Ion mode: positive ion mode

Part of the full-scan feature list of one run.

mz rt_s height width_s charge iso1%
542.338 240 1.1e5 2 - -
673.164 240 1.0e5 2 2 99
672.678 240 9.5e4 2 - -
541.548 240 9.1e4 2 - -
542.138 240 8.8e4 2 - -
541.148 240 8.7e4 2 - -
683.184 240 3.2e5 2 - -
550.153 240 2.0e5 2 - -
682.931 240 2.0e5 2 2 111
684.422 240 1.6e5 2 1 28
551.142 240 1.6e5 2 1 43
549.951 240 1.4e5 2 - -
904.561 240 1.4e5 2 3 145
550.354 240 1.3e5 2 - -
550.940 240 1.2e5 2 1 43
684.171 240 1.2e5 2 2 102
683.686 240 1.2e5 2 - -
551.344 240 1.1e5 2 1 41
694.192 241 3.4e5 2 - -
695.427 241 1.7e5 2 1 33
919.234 241 1.5e5 2 3 153
214.920 241 8.2e5 1 - -
558.961 241 2.4e5 2 - -
693.936 241 2.1e5 2 2 123
559.948 241 2.0e5 2 - -
559.161 241 1.6e5 2 - -
558.758 241 1.6e5 2 - -
559.745 241 1.4e5 2 1 41
560.151 241 1.3e5 2 1 46
695.175 241 1.3e5 2 2 97
694.688 241 1.2e5 2 - -
568.164 241 1.1e5 2 - -
559.358 241 8.1e4 2 - -
555.551 241 8.0e4 2 - -
705.196 242 3.9e5 2 - -
567.761 242 3.5e5 2 - -
568.756 242 2.5e5 2 - -
567.966 242 2.5e5 2 - -
704.943 242 2.4e5 2 2 122
567.562 242 2.2e5 2 - -
568.551 242 2.0e5 2 1 42
706.435 242 1.9e5 2 1 27
568.953 242 1.6e5 2 - -
933.910 242 1.6e5 2 3 162
948.586 242 1.6e5 2 3 159
705.696 242 1.5e5 2 - -
706.184 242 1.4e5 2 2 102
564.355 242 1.1e5 2 - -
577.960 242 9.6e4 2 - -
935.567 242 9.1e4 2 3 125
573.362 242 8.5e4 2 - -
700.937 242 8.0e4 3 - -
564.558 242 7.8e4 2 - -
569.157 242 7.6e4 2 - -
716.204 242 3.9e5 2 - -
576.571 242 3.6e5 2 - -
577.559 242 2.9e5 2 - -
576.768 242 2.6e5 2 - -
715.952 242 2.4e5 2 2 119
576.366 242 2.3e5 2 - -
717.442 242 2.2e5 2 - -
577.358 242 2.2e5 3 1 43
577.761 242 2.1e5 2 - -
717.190 242 1.6e5 2 2 101
716.702 242 1.5e5 2 - -
578.556 242 1.3e5 3 - -
576.969 242 1.2e5 2 - -
573.162 242 1.1e5 2 - -
578.756 242 9.3e4 3 - -
950.238 242 8.7e4 2 3 142
717.941 242 8.6e4 2 2 69
718.685 242 7.6e4 2 - -
585.375 242 4.8e5 2 - -
727.209 242 4.1e5 2 2 44
586.365 242 3.7e5 2 - -
585.573 242 3.5e5 2 - -
585.173 242 2.7e5 2 - -
586.564 242 2.5e5 2 1 44
586.165 242 2.5e5 2 - -
726.955 242 2.5e5 2 2 134
728.445 242 2.2e5 2 1 27
585.775 242 1.6e5 2 - -
728.197 242 1.6e5 2 2 105
963.264 242 1.5e5 2 3 160
581.969 242 1.4e5 2 - -
586.765 242 1.2e5 2 - -
582.169 242 1.2e5 2 - -
728.947 242 8.9e4 2 2 68
581.766 242 8.8e4 2 - -
722.950 242 8.4e4 3 - -
964.914 242 7.9e4 2 3 143
582.959 242 7.7e4 2 - -
594.180 243 5.5e5 2 - -
593.981 243 3.3e5 2 - -
595.369 243 2.9e5 2 1 40
737.964 243 2.5e5 2 2 128
739.455 243 2.2e5 2 1 30
739.205 243 1.5e5 2 2 112
595.568 243 1.5e5 2 1 35
977.936 243 1.4e5 2 3 166
587.159 243 1.1e5 2 - -
739.954 243 8.6e4 2 2 78
729.691 243 8.4e4 2 - -
594.778 243 8.1e4 2 - -
979.594 243 7.7e4 2 3 127
595.168 243 4.2e5 2 1 46
594.380 243 4.1e5 2 - -
738.215 243 3.8e5 2 - -
594.969 243 3.1e5 2 - -
594.579 243 2.0e5 2 - -
738.715 243 1.6e5 3 - -
590.774 243 1.6e5 2 - -
590.973 243 1.2e5 2 - -
591.763 243 9.3e4 2 - -
590.573 243 9.1e4 2 - -
740.702 243 8.0e4 2 - -
602.981 243 5.6e5 2 - -
603.182 243 4.4e5 2 - -
603.976 243 4.4e5 2 - -
749.224 243 3.7e5 2 - -
602.781 243 3.4e5 2 - -
603.775 243 3.4e5 2 - -
604.178 243 3.2e5 2 - -
748.969 243 2.3e5 2 2 131
603.383 243 2.2e5 2 - -
750.461 243 2.0e5 2 2 47
604.972 243 1.9e5 2 - -
599.579 243 1.8e5 2 - -
604.375 243 1.6e5 2 1 37
749.723 243 1.6e5 2 - -
750.211 243 1.5e5 2 2 103
599.780 243 1.4e5 2 - -
992.614 243 1.2e5 2 3 160
599.379 243 1.1e5 2 - -
603.584 243 1.0e5 2 - -
600.572 243 9.4e4 2 - -
599.980 243 8.0e4 2 - -
611.791 243 6.0e5 2 - -
611.989 243 4.8e5 2 - -
612.778 243 4.3e5 2 - -
760.230 243 3.6e5 2 - -
611.589 243 3.4e5 2 - -
612.981 243 3.4e5 2 1 40
612.579 243 3.1e5 2 1 44
612.191 243 2.7e5 2 - -
759.977 243 2.2e5 2 2 141
761.467 243 1.9e5 2 2 47
608.383 243 1.9e5 2 - -
613.183 243 1.7e5 2 - -
760.728 243 1.6e5 2 - -
608.581 243 1.4e5 2 - -
761.218 243 1.3e5 2 2 115
604.771 243 1.3e5 2 - -
609.374 243 1.1e5 2 1 58
608.181 243 9.7e4 2 - -
620.594 244 5.6e5 2 - -
771.232 244 3.1e5 2 2 47
772.471 244 2.0e5 2 1 25
770.982 244 1.9e5 2 2 133
621.986 244 1.6e5 2 - -
616.986 244 9.4e4 2 - -
612.385 244 9.2e4 2 - -
617.589 244 8.4e4 2 - -
772.974 244 7.6e4 2 2 64
620.797 244 4.8e5 2 - -
621.587 244 4.3e5 2 1 48
620.395 244 3.5e5 2 - -
621.787 244 3.3e5 2 1 43
621.384 244 3.3e5 2 1 40
620.996 244 2.5e5 2 - -
617.188 244 1.8e5 2 - -
630.791 244 1.7e5 2 - -
617.387 244 1.4e5 2 - -
772.221 244 1.3e5 2 2 111
621.191 244 1.0e5 2 - -
618.179 244 8.7e4 2 - -
629.401 244 5.7e5 2 - -
629.603 244 4.9e5 2 - -
630.393 244 4.2e5 2 - -
629.198 244 3.2e5 2 - -
630.589 244 3.1e5 2 1 45
782.238 244 3.0e5 2 2 51
630.192 244 2.9e5 2 - -
629.799 244 2.5e5 2 - -
781.987 244 1.8e5 2 2 145
625.993 244 1.7e5 2 - -
783.477 244 1.6e5 2 2 49
783.233 244 1.1e5 2 2 115
528.329 244 1.1e5 2 3 50
625.793 244 1.0e5 2 - -
528.160 244 9.2e4 3 3 91
626.393 244 8.7e4 3 - -
626.982 244 8.5e4 2 - -
527.508 244 8.1e4 2 - -
638.206 245 6.2e5 2 - -
638.406 245 4.7e5 2 - -
639.199 245 4.2e5 2 - -
639.395 245 3.3e5 2 1 44
638.004 245 3.3e5 2 - -
638.996 245 3.2e5 2 1 42
638.608 245 2.8e5 2 - -
793.246 245 2.5e5 2 2 50
631.388 245 1.9e5 2 - -
634.799 245 1.9e5 2 - -
639.596 245 1.7e5 2 1 38
792.995 245 1.6e5 2 2 146
635.001 245 1.5e5 2 - -
794.487 245 1.5e5 2 2 48
535.668 245 1.5e5 3 - -
631.186 245 1.3e5 3 - -
638.805 245 1.1e5 3 - -
794.239 245 1.1e5 2 2 115
634.596 245 1.0e5 2 - -
534.842 245 8.9e4 2 3 60
635.789 245 8.8e4 2 - -
635.201 245 8.5e4 2 - -
647.211 245 4.7e5 2 - -
648.003 245 3.9e5 2 1 46
648.201 245 3.1e5 2 1 48
646.808 245 2.9e5 2 - -
804.253 245 2.2e5 2 2 55
640.192 245 1.9e5 2 - -
648.400 245 1.7e5 2 1 52
643.803 245 1.5e5 2 - -
805.494 245 1.4e5 2 - -
804.000 245 1.3e5 2 2 139
535.499 245 1.1e5 2 3 104
815.760 245 8.6e4 3 2 96
644.595 245 8.4e4 2 - -
805.242 245 8.4e4 2 2 119
536.498 245 7.9e4 2 - -
644.004 245 7.6e4 2 - -
647.014 245 5.7e5 2 - -
647.410 245 2.6e5 2 - -
656.217 245 2.3e5 2 - -
643.604 245 1.7e5 2 - -
543.006 245 1.7e5 2 1 47
542.181 245 1.3e5 2 3 56
656.416 245 1.2e5 2 - -
542.838 245 1.2e5 2 3 122
647.607 245 1.1e5 2 - -
540.168 245 9.3e4 3 1 49
643.401 245 9.3e4 2 - -
653.400 245 9.2e4 2 - -
543.837 245 9.1e4 2 3 61
542.016 245 8.1e4 3 3 125
655.818 246 4.7e5 2 - -
656.018 246 4.3e5 2 - -
656.804 246 3.4e5 2 1 53
655.614 246 2.6e5 2 - -
657.008 246 2.6e5 2 1 54
656.606 246 2.4e5 2 1 49
550.344 246 2.4e5 2 1 46
647.799 246 2.4e5 3 1 51
815.260 246 2.0e5 2 2 56
652.409 246 1.8e5 2 - -
549.687 246 1.6e5 2 - -
549.520 246 1.6e5 2 3 52
550.174 246 1.5e5 2 3 105
657.207 246 1.5e5 2 1 38
652.611 246 1.3e5 2 - -
816.501 246 1.1e5 2 - -
815.006 246 1.1e5 2 2 156
546.681 246 1.1e5 2 - -
550.681 246 1.1e5 2 - -
547.507 246 9.9e4 2 - -
652.207 246 9.2e4 2 - -
551.007 246 9.1e4 2 3 120
546.846 246 8.5e4 2 - -
549.349 246 8.2e4 2 2 100
652.812 246 7.6e4 2 - -
664.620 246 4.4e5 2 - -
664.820 246 3.8e5 2 - -
665.612 246 3.1e5 2 1 48
557.684 246 2.6e5 2 - -
664.419 246 2.5e5 2 - -
665.812 246 2.4e5 2 1 52
665.411 246 2.2e5 2 1 43
665.021 246 2.2e5 2 - -
557.849 246 2.0e5 2 1 28
826.266 246 1.8e5 2 2 55
826.518 246 1.8e5 2 - -
556.855 246 1.7e5 2 3 65
661.216 246 1.4e5 2 - -
666.013 246 1.4e5 2 1 44
661.416 246 1.2e5 2 - -
556.689 246 1.2e5 2 3 146
558.014 246 1.1e5 2 3 74
827.505 246 1.1e5 2 2 52
826.015 246 1.0e5 2 1 50
547.336 246 1.0e5 3 3 86
554.018 246 1.0e5 2 - -
665.222 246 9.8e4 2 - -
554.183 246 9.7e4 2 - -
554.674 246 9.2e4 3 3 101
554.843 246 8.8e4 2 3 68
661.011 246 8.4e4 2 - -
558.181 246 8.0e4 2 3 164
555.676 246 7.9e4 2 - -
673.426 246 3.8e5 2 - -
673.628 246 3.3e5 2 - -
674.417 246 2.6e5 2 1 48
565.015 246 2.5e5 3 1 41
674.617 246 2.3e5 2 1 51
673.225 246 2.0e5 2 - -
564.195 246 2.0e5 2 3 63
674.218 246 2.0e5 2 1 47
673.827 246 1.9e5 2 - -
837.272 246 1.6e5 2 2 54
564.030 246 1.4e5 2 3 126
670.022 246 1.3e5 2 - -
674.819 246 1.2e5 2 1 42
562.179 246 1.2e5 2 1 50
670.220 246 1.2e5 2 - -
561.353 246 1.1e5 3 3 72
568.694 246 1.1e5 2 3 75
837.021 246 9.4e4 2 2 146
838.513 246 8.9e4 2 2 57
674.026 246 8.9e4 2 - -
682.233 247 3.6e5 2 - -
682.431 247 3.3e5 2 - -
683.222 247 2.4e5 2 1 60
572.356 247 2.4e5 3 3 58
571.532 247 2.3e5 2 2 35
565.020 247 2.3e5 2 3 54
683.421 247 2.2e5 2 - -
571.698 247 2.2e5 2 - -
682.030 247 1.9e5 2 - -
682.633 247 1.9e5 2 - -
564.849 247 1.7e5 2 3 129
848.279 247 1.4e5 2 2 60
565.852 247 1.3e5 2 3 60
565.682 247 1.3e5 2 3 75
678.826 247 1.2e5 2 - -
683.622 247 1.2e5 2 1 53
679.026 247 1.2e5 2 - -
571.363 247 1.0e5 3 2 105
682.831 247 9.3e4 2 - -
849.520 247 8.6e4 2 2 52
562.012 247 8.4e4 2 3 103
848.027 247 8.3e4 2 2 143
670.418 247 7.7e4 2 - -
691.240 247 3.2e5 2 - -
578.869 247 2.0e5 2 3 73
572.188 247 1.8e5 3 3 118
683.023 247 1.8e5 2 1 47
573.187 247 1.4e5 2 2 37
578.701 247 1.3e5 3 3 155
859.287 247 1.3e5 2 2 60
692.426 247 1.3e5 3 1 51
576.198 247 1.3e5 2 - -
569.518 247 1.0e5 3 1 41
564.684 247 1.0e5 3 - -
568.858 247 9.6e4 3 - -
691.639 247 9.5e4 2 - -
860.524 247 8.3e4 2 2 55
569.352 247 7.9e4 2 3 131
691.037 247 3.5e5 2 - -
699.843 247 3.0e5 2 - -
579.695 247 3.0e5 2 - -
700.043 247 2.9e5 2 - -
586.207 247 2.6e5 2 3 63
692.027 247 2.5e5 2 1 47
692.227 247 2.2e5 2 1 52
579.528 247 1.9e5 2 3 111
691.435 247 1.8e5 3 - -
701.034 247 1.8e5 2 1 48
690.834 247 1.7e5 2 - -
691.826 247 1.6e5 2 1 49
580.029 247 1.3e5 3 3 74
859.537 247 1.2e5 2 - -
576.034 247 1.2e5 2 - -
870.542 247 1.1e5 2 - -
687.630 247 1.1e5 2 - -
583.366 247 1.0e5 2 3 82
576.856 247 1.0e5 2 3 68
576.688 247 9.8e4 3 3 99
687.832 247 9.6e4 2 - -
701.233 247 9.5e4 2 1 45
696.636 247 8.0e4 2 - -
583.198 247 7.8e4 2 2 109
577.688 247 7.6e4 2 2 40
708.646 248 2.5e5 2 - -
587.031 248 2.5e5 2 3 54
708.847 248 2.4e5 2 - -
700.834 248 2.0e5 2 1 48
700.244 248 1.7e5 2 - -
586.865 248 1.7e5 2 3 152
699.639 248 1.4e5 2 - -
586.042 248 1.4e5 3 3 161
700.633 248 1.4e5 3 1 50
590.705 248 1.3e5 3 - -
587.694 248 1.3e5 2 3 101
584.194 248 1.2e5 2 2 38
587.862 248 1.2e5 3 3 70
870.293 248 1.2e5 3 2 60
590.873 248 1.1e5 2 - -
593.374 248 1.1e5 2 - -
696.432 248 1.1e5 3 - -
591.530 248 9.8e4 2 - -
